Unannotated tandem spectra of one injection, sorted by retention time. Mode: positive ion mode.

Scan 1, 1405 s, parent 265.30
M/Z I(rel)
257.2762 8
257.2649 16
257.2514 3
256.2909 3
256.2819 5
256.2616 100
241.0643 4
158.1540 3
130.1192 3
116.1078 5
116.1048 5
107.0843 3
102.0943 5
102.0886 11
95.0842 3
88.0743 13
81.0671 3
74.0577 6
71.0825 6
69.0683 6
57.0684 21
55.0525 7

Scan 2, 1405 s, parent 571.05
M/Z I(rel)
561.3871 11
561.3705 10
545.4073 12
531.2361 9
499.2381 8
415.2581 29
372.2260 10
371.2272 65
327.2032 24
221.1367 10
177.1108 41
164.9211 8
134.0866 10
133.0839 100
89.0585 26

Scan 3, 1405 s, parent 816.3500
M/Z I(rel)
737.4846 15
715.4302 15
694.4651 14
693.4777 34
693.4555 50
678.4805 19
677.5154 17
677.4862 48
673.5530 18
672.5333 33
663.4591 15
651.4263 15
650.4306 27
649.4249 41
460.2849 17
459.2796 60
429.0795 14
355.0729 17
177.1108 53
133.0855 100
89.0585 17

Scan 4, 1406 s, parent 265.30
M/Z I(rel)
257.2672 19
257.2626 15
256.2863 3
256.2639 100
241.0709 3
158.1558 4
158.1523 4
130.1192 4
116.1063 4
116.1033 3
102.0901 11
102.0872 7
88.0730 16
83.0854 4
74.0589 5
71.0837 5
69.0695 5
69.0660 4
67.0521 3
57.0705 15
57.0684 20
55.0525 5

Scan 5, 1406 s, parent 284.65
M/Z I(rel)
282.2798 54
282.2751 41
279.0907 53
279.0860 39
266.9967 82
250.9678 61
250.9633 80
201.0483 54
201.0404 52
164.9175 59
121.0992 38
109.0999 61
107.0829 40
95.0842 54
93.0691 43
89.0585 78
81.0671 65
69.0695 100
69.0672 69
67.0521 39
57.0695 90
55.0525 52

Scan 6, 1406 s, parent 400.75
M/Z I(rel)
388.3991 22
388.3936 36
388.3880 20
369.1286 34
369.1205 34
328.0799 28
328.0748 18
327.0763 100
327.0661 52
311.3020 26
311.2970 33
311.2871 27
283.2666 35
283.2595 38
283.2524 23
275.1600 23
275.1553 16
164.9193 22
164.9157 20
133.0823 71
109.0999 17
89.0585 95

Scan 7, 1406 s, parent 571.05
M/Z I(rel)
561.3805 17
561.3738 18
561.3605 14
547.2514 11
545.4172 10
545.4041 24
545.3942 21
545.3844 11
531.2587 12
531.2490 13
415.2581 24
371.2326 47
371.2272 39
371.2164 24
327.2058 21
327.2007 31
327.1880 14
177.1089 43
164.9193 13
134.0866 13
133.0839 100
89.0572 80

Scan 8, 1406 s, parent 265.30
M/Z I(rel)
257.2736 8
257.2691 18
257.2624 17
257.2534 4
256.2614 100
241.0641 4
158.1468 4
116.1047 4
105.0687 4
102.0928 8
102.0899 14
95.0828 4
88.0742 15
88.0716 12
83.0840 5
81.0683 4
81.0657 4
71.0836 7
69.0671 5
67.0532 4
57.0683 23
55.0525 4

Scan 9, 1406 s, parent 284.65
M/Z I(rel)
282.2772 47
280.0903 31
279.0927 78
268.9843 40
267.0010 84
266.9850 51
250.9675 69
202.0466 37
201.0421 100
133.0837 37
121.0975 40
114.0881 39
107.0827 32
95.0828 75
93.0663 37
89.0584 50
83.0840 40
81.0683 52
69.0683 75
67.0509 39
57.0673 93
55.0535 65

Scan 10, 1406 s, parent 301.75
M/Z I(rel)
203.1055 5
177.0583 6
177.0546 10
177.0490 9
164.9138 5
161.0945 100
146.0662 6
135.0423 61
133.0967 5
119.0807 5
109.0983 5
97.0987 6
95.0828 7
93.0676 5
91.0527 6
91.0487 6
81.0683 9
69.0706 6
67.0532 9
57.0715 8
57.0683 8
55.0535 5

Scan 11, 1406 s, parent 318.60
M/Z I(rel)
314.3332 7
313.3683 12
313.3633 14
313.3559 11
313.3385 17
313.3285 26
312.3701 11
312.3527 37
312.3478 42
312.3279 100
312.3230 81
311.1605 15
177.0546 5
162.0956 7
161.0945 54
146.0730 5
135.0505 6
135.0423 31
133.0837 7
89.0624 6
89.0571 15
57.0683 10

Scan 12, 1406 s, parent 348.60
M/Z I(rel)
328.9624 22
328.9573 22
328.0744 20
327.9651 27
327.0861 32
327.0759 85
327.0709 74
327.0658 27
326.9642 54
326.9541 36
210.1091 100
203.0475 20
192.0954 24
184.8894 30
164.9210 34
164.9138 21
133.0837 37
98.9821 32
89.0584 68
73.0463 29
57.0694 25
57.0673 26

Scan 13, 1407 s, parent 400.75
M/Z I(rel)
388.3987 21
388.3931 19
383.3303 15
369.1363 19
369.1309 37
369.1228 44
328.0821 20
328.0770 21
327.0759 100
327.0632 17
311.2967 27
283.2663 25
283.2592 30
275.1620 14
275.1550 22
177.1106 17
164.9210 13
164.9156 16
133.0870 35
133.0837 29
95.0841 13
89.0598 46

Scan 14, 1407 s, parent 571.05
M/Z I(rel)
562.3881 23
561.3732 54
547.2311 38
546.4071 33
545.4002 76
531.2646 34
531.2452 28
515.2541 27
415.2576 41
371.2349 36
371.2187 33
327.1978 34
184.8856 24
177.1106 44
164.9156 30
133.0837 100
89.0584 64

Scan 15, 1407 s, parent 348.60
M/Z I(rel)
332.3294 25
328.9675 20
328.0872 23
328.0821 22
327.0810 67
327.0734 63
326.9769 25
326.9718 34
326.9668 54
326.9566 40
210.1071 100
203.0515 23
192.0954 24
185.0402 20
184.8856 22
164.9228 20
164.9174 22
133.0837 26
91.0527 21
89.0598 23
89.0571 23
57.0673 20

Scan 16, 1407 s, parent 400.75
M/Z I(rel)
399.1876 18
399.1708 15
388.3904 15
385.2925 12
370.1322 12
369.1255 46
328.0846 16
327.0759 100
311.2917 24
283.2639 38
275.1574 18
184.8856 15
180.8951 14
164.9174 26
133.0821 20
109.0983 11
95.0828 11
89.0571 28

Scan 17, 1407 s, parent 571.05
M/Z I(rel)
562.3781 12
561.3799 35
561.3666 30
547.2245 13
546.4039 20
545.4002 47
531.2355 12
415.2662 17
415.2519 28
371.2241 46
327.2029 38
177.1087 35
164.9174 14
133.0837 100
89.0584 54

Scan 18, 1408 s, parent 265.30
M/Z I(rel)
257.2670 18
256.2839 6
256.2637 100
158.1504 4
119.0807 3
116.1062 4
116.1032 4
102.0900 12
88.0729 13
83.0853 3
83.0828 4
81.0683 5
74.0600 4
74.0576 4
71.0824 7
69.0683 6
67.0532 4
57.0737 4
57.0716 9
57.0684 25
55.0535 4
55.0514 4

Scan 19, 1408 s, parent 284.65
M/Z I(rel)
282.2797 38
279.0928 61
267.9976 29
266.9988 58
250.9610 50
201.0442 88
135.1142 28
133.0627 40
109.0998 38
107.0828 28
97.1015 32
95.0828 47
89.0585 68
83.0841 36
81.0683 43
71.0848 57
69.0683 100
67.0521 34
57.0684 76
55.0525 65
55.0150 30

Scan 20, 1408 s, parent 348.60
M/Z I(rel)
331.2070 15
328.9626 18
328.0847 29
328.0720 19
327.9652 20
327.0786 78
326.9669 44
266.9988 20
211.1054 15
210.1071 100
203.0536 30
192.0974 28
184.8876 16
164.9192 26
137.1304 17
133.0838 25
123.1141 16
109.0998 20
89.0571 52
81.0696 17
57.0684 23
55.0514 17

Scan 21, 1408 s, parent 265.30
M/Z I(rel)
257.2647 17
256.2839 4
256.2615 100
158.1521 4
121.0975 4
116.1062 5
102.0886 9
95.0828 4
88.0756 14
88.0729 13
88.0703 7
83.0841 4
81.0708 5
74.0588 5
74.0564 5
71.0872 5
71.0848 8
71.0824 8
69.0671 5
57.0694 23
57.0673 23
55.0525 6

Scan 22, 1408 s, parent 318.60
M/Z I(rel)
313.3709 4
313.3610 9
313.3436 9
313.3311 22
313.3237 17
312.3429 46
312.3280 100
311.1681 10
311.1606 10
177.0527 4
177.0490 3
162.0956 5
161.0927 36
146.0696 4
135.0440 18
135.0408 23
133.0838 4
133.0806 4
89.0598 8
89.0571 9
60.0785 5
57.0673 6

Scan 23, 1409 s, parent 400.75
M/Z I(rel)
399.1850 15
370.1297 17
369.1338 34
369.1230 50
328.0847 18
328.0797 19
327.0760 100
311.2968 33
311.2919 25
283.2640 31
283.2593 27
275.1575 17
184.8857 19
164.9174 20
164.9138 16
133.0887 17
133.0854 33
133.0822 35
89.0611 24
89.0585 47
89.0558 38
69.0695 16

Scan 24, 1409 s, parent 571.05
M/Z I(rel)
562.3817 23
561.3801 53
547.2642 15
546.4073 21
546.3942 22
545.4070 76
531.4008 15
531.2422 18
499.2346 28
415.2635 24
415.2520 52
371.2297 50
327.1979 65
177.1144 42
164.9192 20
133.0822 100
89.0571 84

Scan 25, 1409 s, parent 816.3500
M/Z I(rel)
786.3796 18
737.4879 15
721.5066 16
716.4363 19
715.4447 30
715.4184 21
694.4757 27
693.4698 36
693.4513 39
679.4347 14
678.4910 17
677.4858 35
672.5401 20
672.5219 32
651.4366 26
650.4266 42
649.4316 100
459.2793 19
429.0880 14
177.1125 20
133.0838 28
89.0571 21

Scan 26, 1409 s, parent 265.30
M/Z I(rel)
257.2739 6
257.2672 14
257.2627 13
256.2864 3
256.2617 100
158.1505 4
116.1063 4
116.1033 4
102.0943 5
102.0901 9
102.0872 9
95.0843 3
88.0769 8
88.0730 13
81.0671 3
74.0589 3
74.0565 3
71.0849 6
71.0825 5
69.0660 4
57.0684 18
55.0525 6

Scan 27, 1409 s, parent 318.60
M/Z I(rel)
313.3662 6
313.3587 7
313.3488 7
313.3388 11
313.3314 18
313.3264 20
312.3581 18
312.3506 26
312.3407 49
312.3258 100
311.1633 11
162.0975 5
162.0940 5
161.0947 38
135.0409 23
133.0839 4
130.1192 4
116.1063 4
89.0585 14
60.0797 4
57.0684 7
57.0663 4

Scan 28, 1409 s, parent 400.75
M/Z I(rel)
399.1769 19
388.4019 17
388.3853 21
385.2847 12
383.3253 15
370.1326 15
369.1232 64
328.0876 28
327.0738 100
312.2985 12
311.2896 31
283.2619 51
275.1554 23
184.8896 18
180.8934 20
177.1108 13
164.9176 21
133.0855 33
109.1013 12
89.0585 35
57.0684 14

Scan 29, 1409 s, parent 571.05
M/Z I(rel)
562.3954 29
562.3788 31
561.3705 77
546.4078 41
546.3947 25
545.3975 98
531.2393 22
515.2515 20
499.2350 23
415.2552 42
371.2245 40
327.2007 59
177.1089 48
164.9176 30
133.0839 100
89.0585 46

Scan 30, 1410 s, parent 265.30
M/Z I(rel)
257.2649 18
257.2581 10
256.2819 6
256.2617 100
116.1063 5
116.1033 5
109.0999 4
102.0901 9
102.0872 11
95.0829 4
88.0756 13
88.0730 13
81.0684 4
74.0613 4
74.0577 4
71.0849 7
71.0825 6
69.0683 4
67.0521 4
57.0705 14
57.0674 26
55.0515 6

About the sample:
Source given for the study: Water
Run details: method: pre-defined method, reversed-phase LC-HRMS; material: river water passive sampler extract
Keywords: Network
